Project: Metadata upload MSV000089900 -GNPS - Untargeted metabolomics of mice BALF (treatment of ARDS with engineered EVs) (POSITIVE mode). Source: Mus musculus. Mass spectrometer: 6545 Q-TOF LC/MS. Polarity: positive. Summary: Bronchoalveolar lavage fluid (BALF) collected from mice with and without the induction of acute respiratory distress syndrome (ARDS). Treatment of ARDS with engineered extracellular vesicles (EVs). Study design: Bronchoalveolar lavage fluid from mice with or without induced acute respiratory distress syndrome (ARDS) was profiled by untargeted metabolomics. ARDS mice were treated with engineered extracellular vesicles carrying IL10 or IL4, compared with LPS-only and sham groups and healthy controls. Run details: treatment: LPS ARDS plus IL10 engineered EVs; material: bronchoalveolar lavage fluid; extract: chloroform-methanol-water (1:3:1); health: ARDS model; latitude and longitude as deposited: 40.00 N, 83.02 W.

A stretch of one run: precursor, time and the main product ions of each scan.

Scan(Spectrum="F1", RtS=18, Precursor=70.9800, mzs=[55.003,55.023,70.981], intensities=[24,2,100])

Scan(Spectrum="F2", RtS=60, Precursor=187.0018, mzs=[124.989,136.929,140.948,154.982,168.089,168.960,177.926,187.001], intensities=[5,18,4,7,4,33,28,100])

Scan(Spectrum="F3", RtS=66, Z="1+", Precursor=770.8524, mzs=[90.977,158.964,226.952,294.942,362.926,430.915,498.904,566.888,702.860], intensities=[16,11,100,4,56,29,5,7,2])

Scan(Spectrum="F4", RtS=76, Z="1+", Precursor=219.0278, mzs=[160.922,160.956], intensities=[100,10])

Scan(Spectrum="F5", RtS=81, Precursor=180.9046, mzs=[83.021,83.058,120.966,180.904], intensities=[18,1,4,100])

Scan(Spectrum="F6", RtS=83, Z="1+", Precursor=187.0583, mzs=[84.004,140.925,173.979,187.057], intensities=[30,36,24,100])

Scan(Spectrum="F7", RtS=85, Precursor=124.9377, mzs=[79.874,106.958,107.026,124.937], intensities=[3,14,14,100])

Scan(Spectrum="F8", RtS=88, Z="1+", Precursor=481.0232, mzs=[118.969,164.931,185.043,203.054,222.884,262.908,266.875,284.889,306.866,350.829,365.107,382.863,386.812,424.783], intensities=[3,3,22,12,2,3,3,11,3,3,100,3,6,2])

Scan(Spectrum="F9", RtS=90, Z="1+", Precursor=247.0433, mzs=[104.104,115.041,128.037,129.052,144.882,186.913,187.059,229.030,229.077], intensities=[34,40,53,73,10,100,51,89,3])

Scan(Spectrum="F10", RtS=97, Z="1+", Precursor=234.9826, mzs=[62.982,80.948,82.944,88.021,104.993,132.987,135.003,136.932,143.000,162.995,181.110,184.066,216.892], intensities=[17,21,8,15,100,9,6,64,9,21,21,4,4])

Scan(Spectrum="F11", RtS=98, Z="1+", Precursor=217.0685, mzs=[55.052,130.082,130.116,130.152,158.920,180.900,185.917,217.068], intensities=[41,100,6,3,57,52,30,81])

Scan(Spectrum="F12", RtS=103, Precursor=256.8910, mzs=[80.950,82.946,138.907,140.066,140.904,158.922,161.090,163.054,184.896,196.864,198.862,198.890,218.864,238.865,238.880,238.930,256.890], intensities=[14,3,3,17,4,34,8,4,4,2,15,1,13,4,6,8,100])

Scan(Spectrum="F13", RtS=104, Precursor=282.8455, mzs=[129.870,164.932,164.972,169.050,185.041,214.835,224.884,244.867,244.886,246.867,246.891,250.865,264.862,264.897,282.844], intensities=[3,21,1,8,12,5,11,11,2,16,3,12,11,2,100])

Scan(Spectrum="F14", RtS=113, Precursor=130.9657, mzs=[84.960,102.943,113.019,130.964], intensities=[100,11,6,40])

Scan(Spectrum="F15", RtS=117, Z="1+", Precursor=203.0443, mzs=[59.071,60.082,67.000,85.028,94.997,111.029,113.020,129.037,131.018,139.024,157.035,157.066,158.915,166.955], intensities=[15,10,10,68,28,15,34,14,5,100,24,3,9,2])

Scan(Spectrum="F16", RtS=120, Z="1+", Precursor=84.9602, mzs=[57.033,57.064,84.960], intensities=[11,1,100])

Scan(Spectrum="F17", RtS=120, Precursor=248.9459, mzs=[136.930,159.016,176.923,203.038,248.946], intensities=[1,1,5,2,100])

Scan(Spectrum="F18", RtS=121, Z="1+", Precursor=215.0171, mzs=[90.975,118.926,135.002,136.930,136.968,159.002,194.966,215.015], intensities=[66,25,8,90,100,22,20,36])

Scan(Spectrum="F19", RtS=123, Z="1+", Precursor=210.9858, mzs=[74.973,94.997,98.921,113.063,120.952,132.899,132.978,136.928,138.962,139.000,161.016,164.932,164.979,174.876,194.037], intensities=[10,22,38,33,25,12,12,32,5,18,23,40,100,11,9])

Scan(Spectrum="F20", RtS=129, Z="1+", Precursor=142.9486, mzs=[65.929,82.945,82.993,91.966,92.015,99.004,107.030,107.084,124.940,126.093,142.945], intensities=[10,79,6,100,5,34,65,3,63,61,55])

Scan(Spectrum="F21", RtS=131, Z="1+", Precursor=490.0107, mzs=[80.947,124.936,137.020,254.820,290.083,350.880,370.053,374.027,392.035,400.759,408.011,426.810,436.781,443.974,451.984,454.724,459.897,471.985], intensities=[7,23,6,6,10,6,5,37,100,6,6,8,6,7,5,7,13,7])

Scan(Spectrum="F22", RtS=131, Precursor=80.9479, mzs=[62.963,64.969,65.991,80.948], intensities=[1,1,1,100])

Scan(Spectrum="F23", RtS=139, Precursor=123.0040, mzs=[68.980,78.948,86.992,90.904,90.979,95.010,102.943,123.004], intensities=[6,10,28,11,13,23,8,100])

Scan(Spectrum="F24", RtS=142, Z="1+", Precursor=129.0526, mzs=[56.940,56.973,68.973,68.997,78.961,79.014,97.006,100.993,122.925], intensities=[33,3,4,100,23,31,32,15,12])

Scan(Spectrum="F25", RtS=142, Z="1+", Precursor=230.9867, mzs=[54.987,56.964,59.070,82.946,84.957,96.998,98.973,108.959,124.991,125.014,126.971,134.944,148.946,166.968,171.103,180.918,180.973,194.965], intensities=[20,20,100,35,54,77,53,23,61,9,61,20,26,19,10,20,52,33])

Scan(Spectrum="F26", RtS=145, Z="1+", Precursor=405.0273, mzs=[103.013,132.988,147.003,154.972,176.977,190.992,212.973,218.988,236.999,258.904,262.895,272.940,272.963,301.008,315.033,318.856,358.952,368.942], intensities=[9,81,3,4,18,7,4,8,100,7,8,6,4,5,4,6,5,4])

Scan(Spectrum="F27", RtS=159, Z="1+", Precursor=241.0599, mzs=[58.958,61.039,83.048,98.987,100.109,130.890,142.948,143.005,152.911,160.897,172.937,178.922,181.026,186.828,207.864,222.884], intensities=[6,100,6,6,7,4,5,2,7,9,11,3,65,11,5,9])

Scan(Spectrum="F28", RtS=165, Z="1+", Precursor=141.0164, mzs=[78.985,82.945,95.005,95.044,99.968,99.997,122.943], intensities=[43,99,44,3,100,7,68])

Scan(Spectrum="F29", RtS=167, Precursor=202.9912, mzs=[156.981,164.928,166.996,170.987,171.016,184.925,184.943,185.003,185.031], intensities=[100,6,3,5,2,6,5,4,3])

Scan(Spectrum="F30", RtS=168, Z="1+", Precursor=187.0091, mzs=[55.016,68.981,76.928,81.018,94.996,95.069,96.992,98.992,104.982,112.970,118.921,120.979,124.970,136.935,140.922,140.952,141.008,168.998], intensities=[5,32,10,6,7,7,11,100,9,9,11,7,12,87,10,7,20,12])

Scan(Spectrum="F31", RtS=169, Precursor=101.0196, mzs=[55.016,57.018,68.982,69.073,73.027,96.987,101.023], intensities=[5,4,34,2,6,4,100])

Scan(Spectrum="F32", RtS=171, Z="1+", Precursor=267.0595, mzs=[82.944,101.010,125.040,136.931,144.989,160.880,161.020,166.942,172.973,194.877,198.930,205.958,212.951,214.859,221.033,236.966,238.899,267.062], intensities=[45,27,37,100,46,34,34,58,45,38,74,35,44,71,40,63,32,35])

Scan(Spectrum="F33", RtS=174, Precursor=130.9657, mzs=[84.960,86.094,130.964], intensities=[100,2,35])

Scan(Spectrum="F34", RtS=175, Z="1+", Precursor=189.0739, mzs=[54.985,56.964,76.927,81.002,84.960,98.975,100.073,100.991,114.920,124.991,128.984,136.935,138.971,140.968,143.001,171.026,171.064,189.074], intensities=[7,48,13,4,100,20,5,41,7,4,13,3,3,17,6,5,43,57])

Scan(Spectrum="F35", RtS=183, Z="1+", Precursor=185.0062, mzs=[69.071,102.945,102.961,104.957,120.954,121.002,122.968,136.934,136.983,148.950,152.950,152.978,157.908,159.909,166.866,166.948,166.994,170.928], intensities=[19,25,13,18,100,18,52,27,68,22,15,36,14,17,16,13,25,19])

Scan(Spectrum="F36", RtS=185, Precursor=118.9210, mzs=[84.960,86.955,90.903,100.933,101.009,118.921], intensities=[7,9,7,22,100,47])

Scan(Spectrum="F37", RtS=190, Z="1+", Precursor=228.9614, mzs=[56.965,68.047,70.062,84.959,100.990,118.921,126.934,136.932,137.005,164.905,166.946,168.932,178.883,182.948,192.934,193.028,194.920,210.951], intensities=[16,9,8,11,9,21,18,100,11,9,6,9,16,10,18,7,46,25])

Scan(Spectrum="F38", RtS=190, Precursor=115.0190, mzs=[58.954,68.984,86.993,87.938,88.960,97.102,100.128,105.981,115.019], intensities=[5,16,18,2,8,7,1,10,100])

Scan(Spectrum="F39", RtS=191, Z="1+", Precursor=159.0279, mzs=[60.962,68.982,76.929,95.050,95.061,98.980,112.970,113.007,114.989,115.041,118.923,120.956,122.082,124.037,130.926,130.983,136.930,140.956], intensities=[4,3,22,10,2,11,3,5,100,3,6,17,5,26,4,14,14,16])

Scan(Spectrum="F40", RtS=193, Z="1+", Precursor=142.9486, mzs=[60.949,69.068,74.087,74.931,75.004,83.020,83.985,92.904,92.952,92.971,98.921,98.973,109.936,110.978,124.921,124.936,131.990,142.948], intensities=[66,58,52,100,61,43,72,23,21,75,33,31,84,54,25,15,34,47])

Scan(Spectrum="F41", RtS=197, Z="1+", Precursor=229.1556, mzs=[68.981,70.065,84.958,86.959,101.952,136.931,142.087,172.931,174.931,178.904,187.903,191.924,192.990,194.917,201.860,204.871,210.912,229.155], intensities=[2,8,14,3,4,11,18,4,4,3,5,5,5,5,3,7,3,100])

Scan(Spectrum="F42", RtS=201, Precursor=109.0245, mzs=[58.953,76.927,77.024,79.014,81.034,90.979,95.007,98.055,109.024], intensities=[15,29,2,38,3,83,6,3,100])

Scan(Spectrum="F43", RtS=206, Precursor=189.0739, mzs=[81.033,134.942,142.977,144.936,152.900,152.977,156.893,157.016,170.919,170.989,171.062,171.915,189.074], intensities=[9,1,5,5,9,12,8,4,7,13,2,3,100])

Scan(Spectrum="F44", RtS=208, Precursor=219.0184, mzs=[84.959,120.967,128.984,129.053,173.028,180.905,182.937,187.002,187.057,191.024,198.973,200.876,200.905,200.938,200.976,201.006,201.077,219.018], intensities=[1,7,10,2,2,3,6,13,1,3,4,5,2,3,5,2,5,100])

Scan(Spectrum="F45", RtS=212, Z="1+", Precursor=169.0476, mzs=[55.054,56.966,74.933,88.997,90.950,104.940,106.944,108.979,109.024,118.921,119.005,122.952,124.936,136.932,140.034,140.929,140.950], intensities=[10,9,3,5,3,2,3,9,12,75,5,9,2,100,3,3,3])

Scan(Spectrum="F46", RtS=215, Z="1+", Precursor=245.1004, mzs=[84.960,86.062,132.065,135.003,147.117,150.870,180.875,180.904,185.883,194.861,194.975,198.924,199.056,200.920,210.909,212.901,226.911,245.100], intensities=[47,20,10,10,17,16,10,6,14,12,6,6,13,17,10,11,10,100])

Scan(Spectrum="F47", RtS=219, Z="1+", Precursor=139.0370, mzs=[68.995,74.931,75.021,80.946,88.949,88.984,90.995,92.901,106.955,107.031,108.968,111.011,121.036], intensities=[22,100,5,17,54,3,17,9,13,22,22,15,35])

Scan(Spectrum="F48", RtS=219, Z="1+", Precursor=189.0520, mzs=[56.965,79.001,82.980,84.960,100.991,120.931,120.954,134.941,138.934,140.937,143.029,145.017,152.905,152.982,156.929,170.946,171.063,171.153], intensities=[83,17,38,36,100,44,81,29,30,30,24,61,55,71,15,47,39,15])

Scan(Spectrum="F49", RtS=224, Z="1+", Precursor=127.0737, mzs=[54.945,57.935,59.006,62.951,62.982,75.003,76.999,77.033,79.012,89.020,92.991,94.972,95.009,127.074], intensities=[8,5,18,4,40,27,100,3,42,22,19,10,75,4])

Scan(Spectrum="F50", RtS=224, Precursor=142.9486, mzs=[82.947,84.959,84.995,85.027,106.956,110.947,112.937,114.989,124.936,124.968,124.995,142.948], intensities=[2,12,1,4,13,13,1,4,12,3,8,100])

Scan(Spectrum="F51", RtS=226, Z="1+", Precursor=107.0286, mzs=[59.007,60.959,60.986,74.931,74.966,75.003,77.017,88.953,89.014,107.028], intensities=[67,7,9,100,2,86,22,5,13,10])

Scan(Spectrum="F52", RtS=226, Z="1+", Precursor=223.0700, mzs=[58.955,84.959,88.964,94.973,120.939,131.032,142.932,145.026,154.901,160.898,162.906,163.038,185.881,187.096,188.883,190.940,204.866,204.901], intensities=[31,17,47,17,26,15,19,92,18,26,14,100,22,15,20,13,20,21])

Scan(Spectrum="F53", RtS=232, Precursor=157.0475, mzs=[60.988,61.003,72.935,106.959,112.989,124.932,124.973,125.002,125.019,128.984,138.906,138.966,138.985,139.004,139.093,140.961,140.980,157.048], intensities=[10,1,4,7,1,30,4,8,8,3,5,2,5,4,1,4,9,100])

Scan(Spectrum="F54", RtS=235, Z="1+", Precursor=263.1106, mzs=[82.943,82.981,154.953,164.929,180.876,190.847,203.053,206.896,210.919,212.945,213.075,216.940,219.095,224.914,226.949,231.082,245.098,263.111], intensities=[20,28,16,40,20,15,19,19,23,21,85,30,16,21,22,100,25,68])

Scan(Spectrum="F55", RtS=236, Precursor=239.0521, mzs=[143.040,164.897,179.018,206.882,210.880,216.756,220.863,220.936,222.906,239.051], intensities=[9,16,54,13,6,3,9,22,3,100])

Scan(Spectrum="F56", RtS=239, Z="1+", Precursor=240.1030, mzs=[136.037,143.042,144.041,180.021,183.979,194.863,194.932,194.950,199.189,200.896,204.904,208.913,211.822,217.929,222.275,228.909,240.103], intensities=[2,1,12,6,1,6,8,3,2,3,5,3,1,3,1,2,100])

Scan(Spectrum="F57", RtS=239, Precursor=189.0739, mzs=[76.925,112.049,131.161,142.058,143.037,143.102,156.980,170.917,170.997,171.022,171.059,180.168,189.073], intensities=[2,2,1,2,4,1,5,9,8,2,6,1,100])

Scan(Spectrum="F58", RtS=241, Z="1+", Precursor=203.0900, mzs=[61.042,83.020,122.970,123.913,128.002,134.940,136.926,136.983,138.963,140.937,152.904,152.980,166.906,166.996,170.886,170.994,171.063,203.090], intensities=[43,7,3,16,6,14,7,11,3,5,3,51,5,19,6,12,100,16])

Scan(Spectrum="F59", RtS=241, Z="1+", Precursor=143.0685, mzs=[60.952,67.021,74.931,83.010,84.960,97.067,98.977,108.944,110.915,110.978,124.923,124.987], intensities=[100,50,81,80,95,30,32,62,15,95,9,20])

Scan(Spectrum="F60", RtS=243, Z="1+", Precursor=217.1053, mzs=[59.953,68.982,84.962,138.910,140.042,150.965,152.974,166.944,166.956,167.019,171.032,184.933,184.960,185.884,198.907,198.930,199.057,217.105], intensities=[13,22,18,15,20,18,12,21,11,14,14,14,11,18,14,11,16,100])

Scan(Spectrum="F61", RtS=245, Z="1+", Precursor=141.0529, mzs=[60.986,61.012,76.929,76.997,79.011,80.946,90.978,92.019,93.019,96.081,108.976,109.022,122.871,122.913,123.078], intensities=[58,4,66,35,100,31,36,5,31,93,19,18,34,20,7])

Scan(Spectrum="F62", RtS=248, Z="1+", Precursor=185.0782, mzs=[74.929,95.031,102.940,104.955,106.974,112.966,118.946,120.954,122.970,124.902,135.019,136.986,138.966,148.956,149.003,152.980,168.901,185.079], intensities=[25,11,30,7,35,10,6,89,38,24,8,65,26,8,14,60,25,100])

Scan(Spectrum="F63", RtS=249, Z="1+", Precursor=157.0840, mzs=[65.038,74.931,74.972,80.991,92.898,98.973,117.936,117.959,120.906,120.958,138.971,157.084], intensities=[66,83,3,50,29,23,96,9,35,100,14,83])

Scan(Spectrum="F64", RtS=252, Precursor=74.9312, mzs=[56.966,56.999,74.931], intensities=[6,1,100])

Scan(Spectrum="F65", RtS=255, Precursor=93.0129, mzs=[60.951,74.932,75.001,76.970,86.992,90.995,93.013], intensities=[2,4,22,4,2,3,100])

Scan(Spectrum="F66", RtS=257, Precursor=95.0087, mzs=[67.049,75.001,76.928,76.963,92.990,93.016,95.008], intensities=[6,7,4,5,3,11,100])

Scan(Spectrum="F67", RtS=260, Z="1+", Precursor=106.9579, mzs=[59.007,62.991,70.980,74.930,75.002,76.927,77.018,77.039,78.949,78.983,88.950,89.018], intensities=[33,3,10,100,94,3,21,6,4,5,22,13])

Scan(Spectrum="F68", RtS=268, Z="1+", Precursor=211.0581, mzs=[74.930,80.950,84.959,88.073,88.091,110.093,127.004,129.917,146.960,148.946,160.949,161.024,162.977,174.881,174.956,193.082,197.084,211.055], intensities=[8,21,100,30,4,9,12,18,5,20,6,9,5,11,14,20,13,15])

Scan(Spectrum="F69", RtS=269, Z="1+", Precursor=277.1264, mzs=[56.964,80.946,84.960,110.972,124.991,141.022,145.018,198.906,204.904,213.076,216.964,226.906,226.942,231.055,245.102,259.077,259.096,277.123], intensities=[21,11,17,13,18,12,86,13,11,100,14,17,24,24,98,17,17,26])

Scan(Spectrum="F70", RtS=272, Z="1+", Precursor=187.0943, mzs=[68.025,74.931,76.927,84.959,100.953,106.966,110.974,118.918,122.950,124.966,136.931,138.980,140.918,148.961,151.909,168.891,168.992,187.096], intensities=[11,6,7,11,8,8,13,21,7,16,100,13,6,8,5,6,5,22])

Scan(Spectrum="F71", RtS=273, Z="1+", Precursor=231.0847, mzs=[84.959,128.982,129.003,134.960,150.961,152.986,156.888,166.951,167.036,180.880,180.919,180.974,182.935,198.942,199.058,212.948,213.078,222.872], intensities=[36,13,14,12,29,15,25,12,10,11,18,22,36,29,100,17,15,19])

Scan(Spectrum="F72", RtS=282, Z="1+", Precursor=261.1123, mzs=[73.025,132.010,136.931,146.960,153.008,162.921,174.947,176.893,184.882,186.899,210.905,210.923,217.105,224.910,229.062,242.947,243.101,261.112], intensities=[2,3,4,2,2,2,3,2,2,3,5,3,4,14,3,3,28,100])

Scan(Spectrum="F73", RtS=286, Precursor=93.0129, mzs=[60.951,61.029,62.989,74.930,75.001,84.961,90.999,93.013], intensities=[7,9,1,6,10,8,3,100])

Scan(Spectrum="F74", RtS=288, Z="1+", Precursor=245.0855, mzs=[84.961,158.934,167.053,172.077,175.896,182.884,194.861,194.933,194.964,198.908,201.867,208.926,208.958,212.020,213.073,214.951,227.883,245.084], intensities=[85,82,26,20,71,18,42,29,34,82,51,100,36,29,66,48,40,43])
